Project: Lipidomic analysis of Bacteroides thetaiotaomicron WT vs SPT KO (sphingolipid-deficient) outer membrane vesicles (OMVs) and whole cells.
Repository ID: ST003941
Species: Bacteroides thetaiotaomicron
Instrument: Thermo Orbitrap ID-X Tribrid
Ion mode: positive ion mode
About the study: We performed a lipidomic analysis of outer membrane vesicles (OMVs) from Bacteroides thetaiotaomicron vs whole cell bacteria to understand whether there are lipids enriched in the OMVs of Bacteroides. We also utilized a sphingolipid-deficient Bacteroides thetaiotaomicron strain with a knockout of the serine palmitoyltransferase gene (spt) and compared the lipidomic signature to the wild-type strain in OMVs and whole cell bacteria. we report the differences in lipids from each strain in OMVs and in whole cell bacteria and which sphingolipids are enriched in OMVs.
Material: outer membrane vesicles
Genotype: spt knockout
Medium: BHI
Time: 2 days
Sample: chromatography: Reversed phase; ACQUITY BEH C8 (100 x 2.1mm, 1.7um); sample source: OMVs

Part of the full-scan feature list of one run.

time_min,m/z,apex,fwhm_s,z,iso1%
3.31,574.380,1.4e6,2,1,29
3.32,542.354,3.9e5,3,1,25
3.32,618.406,1.4e6,2,1,31
3.33,586.380,3.6e5,3,1,28
3.34,662.432,1.1e6,3,1,31
3.34,317.126,9.7e5,2,1,19
3.34,503.772,5.1e5,2,2,55
3.34,295.144,5.3e5,2,1,21
3.35,706.459,8.8e5,4,1,35
3.36,966.530,8.5e5,2,1,51
3.36,750.485,5.1e5,4,1,34
3.38,367.269,7.1e5,5,1,19
3.38,268.188,6.4e5,4,1,13
3.38,384.296,6.3e5,4,1,17
3.40,552.265,5.9e5,3,1,24
3.41,717.388,1.0e6,2,2,80
3.44,348.311,7.8e5,2,1,20
3.46,666.334,8.6e5,2,1,32
3.48,246.243,9.0e5,3,1,15
3.48,652.866,6.5e5,2,2,78
3.50,638.302,1.3e6,2,1,28
3.52,500.343,4.6e5,4,1,26
3.54,313.120,4.0e6,2,1,19
3.54,226.180,2.1e6,3,1,14
3.54,266.173,7.1e5,3,1,14
3.55,339.157,5.3e5,3,1,20
3.56,282.204,6.2e6,3,1,15
3.56,279.093,8.0e5,2,1,19
3.56,442.338,7.9e5,3,1,26
3.56,243.195,4.6e5,3,1,19
3.56,427.267,4.2e5,3,1,20
3.56,850.991,9.6e6,2,2,95
3.56,859.504,5.4e6,2,2,98
3.56,228.196,3.0e6,3,1,15
3.56,250.178,2.2e6,3,1,12
3.56,861.981,2.2e6,2,2,103
3.56,872.972,7.1e5,2,2,98
3.56,869.964,4.4e5,2,2,97
3.56,880.955,3.4e5,2,2,85
3.57,362.327,1.1e6,2,1,19
3.57,241.141,5.2e5,4,1,12
3.58,724.339,1.8e6,2,1,34
3.58,383.183,7.6e5,2,1,22
3.58,378.228,4.6e5,2,1,21
3.58,330.300,3.4e5,3,1,23
3.58,729.294,3.4e5,2,1,40
3.60,422.254,5.2e5,2,1,27
3.62,343.188,1.9e6,2,1,16
3.62,365.170,6.1e5,2,1,13
3.62,466.280,5.0e5,2,1,28
3.63,437.194,7.9e5,2,1,23
3.63,415.212,4.5e5,2,1,24
3.64,316.188,6.2e6,2,1,19
3.64,276.196,4.1e6,2,1,19
3.64,234.185,1.8e6,2,1,15
3.64,510.306,3.4e5,2,1,26
3.64,810.376,1.4e6,2,1,39
3.64,558.385,5.8e5,3,1,28
3.66,327.008,1.3e6,2,1,9
3.66,251.000,6.8e5,2,1,6
3.66,331.002,4.4e5,2,1,9
3.68,415.212,2.9e6,2,1,27
3.68,500.379,6.2e5,3,1,26
3.68,473.265,4.8e5,2,1,28
3.68,376.342,9.1e5,2,1,22
3.68,427.267,5.3e5,2,1,23
3.69,301.198,7.4e5,2,1,14
3.69,390.358,4.2e5,2,1,22
3.69,311.185,3.9e5,2,1,18
3.70,896.413,8.8e5,2,1,50
3.70,455.262,5.8e5,7,1,20
3.72,308.220,4.1e5,2,1,18
3.72,295.190,4.1e5,2,-,-
3.73,317.172,8.8e5,2,-,-
3.74,277.180,1.0e6,2,1,16
3.74,415.212,2.5e8,2,1,27
3.74,473.265,4.5e7,2,1,30
3.74,432.238,4.3e7,2,1,25
3.74,437.194,1.4e7,2,1,23
3.74,846.442,1.0e7,2,1,53
3.74,281.138,6.2e6,2,1,11
3.74,851.398,2.9e6,1,1,49
3.74,397.201,2.8e6,2,1,24
3.74,295.118,2.8e6,2,1,14
3.74,453.168,1.4e6,2,1,24
3.74,616.427,1.2e6,2,1,37
3.74,446.254,9.9e5,2,1,37
3.74,982.449,9.6e5,2,1,43
3.74,460.269,4.9e5,2,1,36
3.74,488.301,3.6e5,2,1,26
3.75,274.274,1.8e7,2,1,17
3.75,449.149,7.9e5,2,-,-
3.75,466.176,3.7e5,2,-,-
3.75,401.185,1.5e6,2,1,18
3.77,483.257,7.7e5,4,1,23
3.77,450.379,3.5e5,2,1,25
3.77,419.240,4.9e5,2,1,21
3.77,367.188,4.7e5,2,1,24
3.77,494.405,4.4e5,2,1,27
3.78,558.421,5.9e5,3,1,29
3.78,353.230,3.8e5,2,1,15
3.79,230.248,5.3e5,2,1,12
3.79,307.248,4.9e5,2,1,19
3.79,478.265,4.1e5,2,1,25
3.80,516.208,4.7e5,4,1,25
3.81,288.290,8.4e7,2,1,19
3.81,851.398,9.6e5,3,1,61
3.81,239.162,6.1e5,2,1,10
3.81,552.411,6.1e5,2,1,29
3.81,310.235,3.9e5,2,1,18
3.81,437.193,1.4e7,7,1,26
3.81,376.306,1.0e6,2,1,23
3.81,420.332,9.3e5,2,1,20
3.81,508.384,7.6e5,2,1,25
3.81,464.358,7.4e5,2,1,24
3.81,372.347,6.1e5,3,1,23
3.81,510.400,4.1e5,2,1,27
3.81,466.374,3.6e5,2,1,22
3.82,453.168,1.2e6,6,1,26
3.82,554.426,3.8e5,2,1,32
3.83,586.278,5.8e5,2,2,57
3.83,674.469,4.5e5,3,1,35
3.84,300.290,7.6e6,2,1,20
3.84,463.137,8.1e5,2,1,26
3.84,458.181,5.7e5,2,1,29
3.84,441.154,4.1e5,2,1,23
3.85,327.078,3.5e6,2,1,18
3.85,244.264,2.7e6,2,1,16
3.86,288.290,6.5e7,2,1,19
3.86,612.374,4.5e5,2,1,23
3.86,354.285,4.0e5,2,1,18
3.87,473.265,1.0e6,2,-,-
3.87,629.297,8.6e5,2,2,59
3.87,332.316,7.6e5,2,1,22
3.87,432.238,6.0e5,2,1,28
3.87,269.172,5.6e5,2,1,15
3.87,700.427,5.5e5,2,1,44
3.87,744.453,5.1e5,2,1,50
3.87,656.400,4.8e5,2,1,38
3.87,417.218,4.5e5,3,-,-
3.87,832.505,4.2e5,2,1,43
3.87,387.193,4.8e6,2,1,20
3.87,409.175,2.5e6,2,1,23
3.87,851.398,1.1e6,3,1,54
3.87,823.379,7.3e5,2,1,54
3.87,616.463,6.8e5,3,1,30
3.87,788.479,4.5e5,2,1,46
3.87,272.258,4.3e5,2,1,18
3.87,445.246,4.2e5,2,-,-
3.87,513.322,3.6e5,2,2,56
3.87,491.309,3.5e5,2,2,54
3.87,256.263,3.4e5,2,1,15
3.88,430.888,1.7e7,2,1,10
3.88,428.891,8.4e6,2,1,10
3.88,452.870,7.6e6,2,1,10
3.88,434.882,5.9e6,2,1,10
3.88,320.919,1.3e6,2,1,6
3.88,304.300,1.1e6,2,1,22
3.88,318.922,9.8e5,2,1,8
3.88,882.752,6.2e5,2,1,19
3.88,886.746,4.5e5,2,1,20
3.88,880.754,3.7e5,2,-,-
3.89,450.873,3.9e6,2,1,9
3.89,456.864,2.6e6,2,1,9
3.89,464.358,4.5e5,2,1,20
3.90,672.315,6.7e5,2,2,81
3.91,382.317,5.6e5,3,1,19
3.92,286.274,5.3e5,2,1,15
3.92,365.290,3.5e5,2,1,16
3.92,343.296,1.9e6,2,1,18
3.92,365.278,1.1e6,2,1,20
3.92,240.232,1.1e6,2,1,15
3.93,304.285,3.3e6,2,1,18
3.93,420.332,6.7e5,2,1,22
3.93,369.183,3.9e5,2,1,17
3.94,235.169,7.4e5,2,1,14
3.94,715.334,5.1e5,2,2,73
3.94,249.183,7.0e5,2,1,13
3.95,299.162,5.8e5,2,1,18
3.95,331.188,4.3e5,2,1,21
3.98,302.305,7.0e7,2,1,20
3.98,398.226,1.0e6,2,1,18
3.98,346.332,7.1e5,2,1,15
3.98,674.505,5.2e5,3,1,35
3.98,758.352,5.2e5,2,2,65
3.98,256.300,3.7e5,2,1,18
3.98,337.075,5.8e5,2,-,-
3.99,223.064,3.9e5,2,-,-
4.00,311.126,3.4e5,2,1,11
4.00,449.149,1.4e6,2,1,18
4.01,279.159,1.3e6,2,1,16
4.01,284.222,6.5e5,6,1,17
4.01,525.180,4.4e5,2,1,27
4.01,334.310,3.8e5,2,1,23
4.02,301.141,2.5e6,2,1,16
4.02,258.279,2.7e6,2,1,17
4.02,441.282,4.1e5,4,1,21
4.03,419.183,3.6e5,2,1,21
4.04,440.358,3.5e5,3,1,28
4.04,344.316,1.2e6,2,1,20
